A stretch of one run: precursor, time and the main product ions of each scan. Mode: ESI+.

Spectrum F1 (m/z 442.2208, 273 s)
#m/z;I %
72.087;6
130.094;7
137.065;100
138.069;11
147.122;6
177.060;30
179.076;13
201.060;16
250.150;43
256.063;12
267.174;26
268.175;8
291.069;15
323.094;54
324.098;17
422.164;18
423.167;6
439.193;19

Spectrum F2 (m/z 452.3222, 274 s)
#m/z;I %
95.066;8
110.077;100
111.080;6
112.093;10
115.094;5
133.034;7
133.105;6
137.065;31
156.082;92
157.084;5
177.061;9
253.196;5
293.152;5
325.108;5
406.310;67
407.310;19
408.324;13
450.296;21

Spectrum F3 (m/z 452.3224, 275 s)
#m/z;I %
95.067;14
110.077;100
111.082;8
133.033;10
137.065;25
156.082;83
157.085;13
159.121;12
173.137;8
175.044;8
177.061;12
271.212;11
397.316;10
404.302;8
406.306;57
407.316;14
408.323;13
450.299;28

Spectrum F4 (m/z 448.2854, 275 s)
#m/z;I %
110.077;15
120.088;5
133.036;6
134.033;9
137.065;6
140.112;5
145.107;6
147.122;5
150.063;4
156.082;14
223.137;4
253.194;6
279.236;6
351.189;5
375.239;100
376.240;17
406.309;7
446.278;8

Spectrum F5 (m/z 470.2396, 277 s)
#m/z;I %
109.107;6
110.077;12
116.075;6
144.104;8
147.122;9
156.082;7
180.108;7
287.146;14
345.148;100
346.148;23
347.162;24
369.198;7
406.311;8
412.226;8
422.312;7
452.315;12
467.289;10
468.309;27

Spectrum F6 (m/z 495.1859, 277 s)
#m/z;I %
110.076;18
126.028;25
130.071;100
135.124;15
180.107;13
209.139;20
295.170;14
312.200;32
313.183;18
330.211;31
333.224;14
337.255;21
351.238;16
353.246;13
376.215;27
414.304;23
462.269;20
493.285;14

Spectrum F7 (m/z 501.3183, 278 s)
#m/z;I %
86.103;13
98.102;35
116.076;27
120.087;9
126.028;4
132.086;17
133.101;4
134.102;18
217.174;67
218.177;13
229.159;11
245.169;100
246.172;17
273.164;53
274.168;9
462.266;4
484.354;4
499.325;4

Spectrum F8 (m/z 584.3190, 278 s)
#m/z;I %
70.072;21
116.077;16
120.086;100
121.089;18
137.065;20
182.087;46
259.114;16
277.160;22
279.170;18
295.169;83
323.163;45
424.226;63
425.229;19
426.241;20
452.222;73
453.225;16
470.232;59
471.234;27

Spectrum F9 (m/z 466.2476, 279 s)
#m/z;I %
86.102;19
112.081;13
120.087;14
124.117;10
136.068;11
160.084;11
169.139;20
181.138;38
192.106;9
225.164;100
226.167;20
253.158;19
273.164;13
279.174;23
279.234;9
293.217;11
345.149;15
464.286;11

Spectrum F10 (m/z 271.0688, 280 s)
#m/z;I %
91.060;15
119.056;15
119.090;9
141.074;11
145.033;12
147.085;9
149.029;24
150.034;8
153.024;100
159.051;15
165.022;10
169.070;24
187.081;9
197.064;23
215.074;86
243.070;81
244.076;10
253.053;34

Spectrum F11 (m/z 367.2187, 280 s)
#m/z;I %
93.075;60
105.074;45
110.078;69
131.054;42
163.083;34
174.094;100
202.122;38
207.069;37
330.176;45
347.194;37

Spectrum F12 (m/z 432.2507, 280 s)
#m/z;I %
137.065;6
146.030;5
159.123;4
162.118;5
165.097;10
188.040;4
228.052;100
229.060;98
230.064;8
240.111;7
258.120;4
291.202;5
293.217;4
304.127;5
368.232;5
414.236;11
417.096;5
432.245;6

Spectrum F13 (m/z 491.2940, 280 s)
#m/z;I %
120.086;4
126.028;3
130.071;3
133.108;3
149.102;4
233.163;3
258.190;4
287.167;4
304.189;3
330.211;3
351.189;6
367.132;7
368.138;8
369.203;4
370.202;3
419.265;100
420.267;30
421.277;3

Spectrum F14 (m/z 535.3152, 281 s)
#m/z;I %
85.034;14
121.107;12
126.027;46
133.106;9
137.102;8
144.107;17
147.122;12
148.010;15
213.168;10
231.179;8
249.189;42
250.193;8
337.257;7
409.309;15
410.294;100
411.297;28
462.270;17
484.250;9

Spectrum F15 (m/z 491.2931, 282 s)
#m/z;I %
109.107;6
137.065;9
149.102;6
245.157;11
258.190;11
277.219;5
287.169;21
304.195;9
321.117;5
367.132;50
368.138;26
369.143;6
369.199;5
412.289;7
419.266;54
420.268;14
430.297;6
491.286;100

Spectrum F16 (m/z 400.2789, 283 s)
#m/z;I %
85.035;84
93.075;12
103.059;24
119.092;31
123.087;22
131.055;100
132.058;28
133.106;18
137.102;31
144.105;21
161.138;14
175.154;36
185.137;37
193.164;16
203.147;42
221.159;87
228.051;53
331.215;35

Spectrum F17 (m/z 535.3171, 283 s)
#m/z;I %
85.035;4
126.027;7
135.121;3
144.105;3
147.121;4
148.009;5
213.171;3
249.190;7
409.311;3
410.292;21
411.297;5
462.272;4
463.291;32
464.294;7
484.248;2
533.245;3
533.318;5
535.310;100

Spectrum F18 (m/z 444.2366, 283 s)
#m/z;I %
95.091;5
107.091;7
135.123;11
137.065;100
138.067;6
147.122;6
151.117;6
177.061;6
179.074;9
243.215;42
244.217;7
250.149;25
267.174;18
285.117;5
289.222;5
351.090;8
375.244;6
426.192;5

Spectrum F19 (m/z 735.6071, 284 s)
#m/z;I %
86.101;13
110.077;17
130.070;17
132.087;7
137.064;9
159.097;76
160.101;11
171.154;7
173.133;100
174.137;15
186.092;10
201.129;21
258.162;7
286.165;7
315.170;7
399.270;12
409.223;7
733.362;9

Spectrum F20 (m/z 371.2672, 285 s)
#m/z;I %
107.091;18
109.108;14
119.092;17
121.106;14
145.107;33
147.121;23
157.105;21
159.122;29
171.123;13
173.138;14
197.137;20
211.152;17
225.166;17
255.179;15
259.175;17
335.239;20
353.249;68
371.262;100

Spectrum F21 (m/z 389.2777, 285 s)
#m/z;I %
107.090;31
131.090;20
145.107;35
147.122;17
157.104;20
159.121;33
185.136;22
197.138;24
213.168;18
245.156;19
252.194;22
259.173;39
335.243;17
351.090;18
353.251;94
354.254;29
369.101;23
371.261;100

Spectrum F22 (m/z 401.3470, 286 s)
#m/z;I %
72.088;27
81.076;11
95.091;15
109.107;12
121.107;9
228.053;9
228.164;14
242.179;18
249.225;9
259.203;9
267.236;22
348.293;44
365.319;31
366.304;100
367.305;14
383.330;63
384.322;28
385.319;9

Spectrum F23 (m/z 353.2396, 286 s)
#m/z;I %
81.076;36
95.094;30
107.092;76
109.107;73
110.079;35
121.034;34
133.105;66
135.124;30
144.087;33
145.107;43
149.102;34
159.122;38
161.136;39
165.095;46
180.105;39
197.137;34
199.154;42
351.220;100

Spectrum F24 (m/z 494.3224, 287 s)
#m/z;I %
134.066;15
136.081;14
161.065;16
165.059;15
174.097;13
186.154;13
245.159;26
258.189;23
287.168;38
295.175;12
304.195;15
312.200;100
313.187;37
330.211;57
331.086;28
331.212;13
376.215;28
395.262;14

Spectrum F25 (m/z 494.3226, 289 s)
#m/z;I %
134.065;14
136.082;16
149.137;10
151.117;11
165.059;14
182.086;12
245.162;13
287.168;17
312.199;100
313.186;34
314.185;12
330.209;60
331.084;37
331.213;17
367.131;38
368.138;25
376.214;23
412.288;15

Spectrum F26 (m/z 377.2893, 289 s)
#m/z;I %
121.106;35
147.086;37
151.081;29
169.106;25
173.101;25
175.115;21
187.116;30
201.095;37
203.110;22
215.110;29
216.107;28
243.178;34
253.163;36
271.174;37
342.246;93
343.251;24
359.273;100
360.274;22

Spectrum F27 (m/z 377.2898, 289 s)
#m/z;I %
79.061;32
93.076;39
107.092;30
121.106;39
147.086;50
159.086;31
163.081;30
173.101;36
187.117;39
201.096;54
215.113;32
216.107;29
225.169;33
243.179;51
253.163;28
271.173;46
342.246;87
359.273;100

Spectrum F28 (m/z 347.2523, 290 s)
#m/z;I %
81.077;22
93.076;17
95.091;19
107.092;20
109.107;23
121.107;33
131.090;16
133.106;21
139.117;12
145.106;12
147.121;21
149.102;14
163.118;13
247.212;19
265.221;17
275.205;57
293.216;100
294.220;14

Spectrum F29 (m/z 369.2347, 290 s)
#m/z;I %
93.076;15
105.075;16
107.090;12
119.091;27
121.108;12
133.106;24
145.107;20
147.120;14
157.105;22
159.123;20
171.122;19
183.122;16
185.138;13
199.152;19
213.168;27
247.172;16
254.207;19
355.266;100

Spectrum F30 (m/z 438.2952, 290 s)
#m/z;I %
85.035;43
103.081;11
123.050;82
124.051;7
131.076;33
137.067;10
144.107;12
149.066;6
163.082;10
177.061;6
249.189;20
250.193;8
277.184;75
278.187;15
379.214;16
380.222;5
419.242;6
438.289;100

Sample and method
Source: Mus musculus
Acquired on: impact
Health: healthy
Material: feces
Extract: 50% methanol
Latitude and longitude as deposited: 32.84 N, 117.26 W
Infection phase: post
Treatment: uninfected control
Time: day 28 post-infection
Method: LC-MS C18 positive ESI, maXis Impact
